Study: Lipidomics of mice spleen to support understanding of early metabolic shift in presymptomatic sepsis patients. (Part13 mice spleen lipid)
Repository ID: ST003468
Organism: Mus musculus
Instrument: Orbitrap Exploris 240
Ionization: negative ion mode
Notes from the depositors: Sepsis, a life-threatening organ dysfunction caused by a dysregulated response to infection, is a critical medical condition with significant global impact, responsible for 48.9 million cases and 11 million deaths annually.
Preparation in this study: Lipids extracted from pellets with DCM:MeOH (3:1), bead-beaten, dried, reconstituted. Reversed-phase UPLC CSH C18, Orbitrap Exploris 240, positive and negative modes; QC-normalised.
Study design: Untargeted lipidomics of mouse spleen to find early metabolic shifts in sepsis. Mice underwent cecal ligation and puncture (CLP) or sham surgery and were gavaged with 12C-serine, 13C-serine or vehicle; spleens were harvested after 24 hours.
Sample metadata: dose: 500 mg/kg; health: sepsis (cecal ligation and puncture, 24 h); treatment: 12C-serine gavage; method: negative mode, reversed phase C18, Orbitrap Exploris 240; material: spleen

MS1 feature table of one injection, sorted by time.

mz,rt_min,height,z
255.822,0.53,1.0e6,-
257.819,0.53,1.0e6,-
221.842,0.53,8.5e5,-
297.869,0.53,2.7e5,-
341.913,0.53,2.4e5,-
223.840,0.53,1.9e5,-
360.071,0.53,1.5e5,-
209.834,0.54,5.6e5,-
245.043,0.54,4.5e5,-
259.816,0.54,3.3e5,-
339.916,0.54,2.3e5,-
221.889,0.54,2.1e5,-
219.892,0.54,2.0e5,-
273.038,0.54,1.3e5,-
305.918,0.55,1.8e5,-
302.101,0.55,1.4e5,-
211.018,0.56,8.9e5,1
267.074,0.56,8.0e5,-
243.062,0.58,7.4e5,1
280.952,0.58,2.4e5,-
241.083,0.58,1.4e5,-
248.961,0.59,1.3e5,-
435.958,0.60,1.7e5,-
444.094,0.61,1.4e5,-
339.955,0.63,8.2e5,1
260.932,0.63,6.2e5,-
228.960,0.63,3.2e5,-
282.989,0.63,2.8e5,-
283.938,0.63,2.4e5,-
355.028,0.63,2.4e5,-
230.958,0.63,2.1e5,-
254.937,0.63,1.5e5,-
285.936,0.63,1.3e5,-
332.923,0.63,1.2e5,-
329.927,0.64,1.1e6,1
328.995,0.64,9.3e5,1
262.930,0.64,4.7e5,-
241.039,0.64,1.7e5,-
205.044,0.64,1.6e5,-
387.000,0.64,1.6e5,-
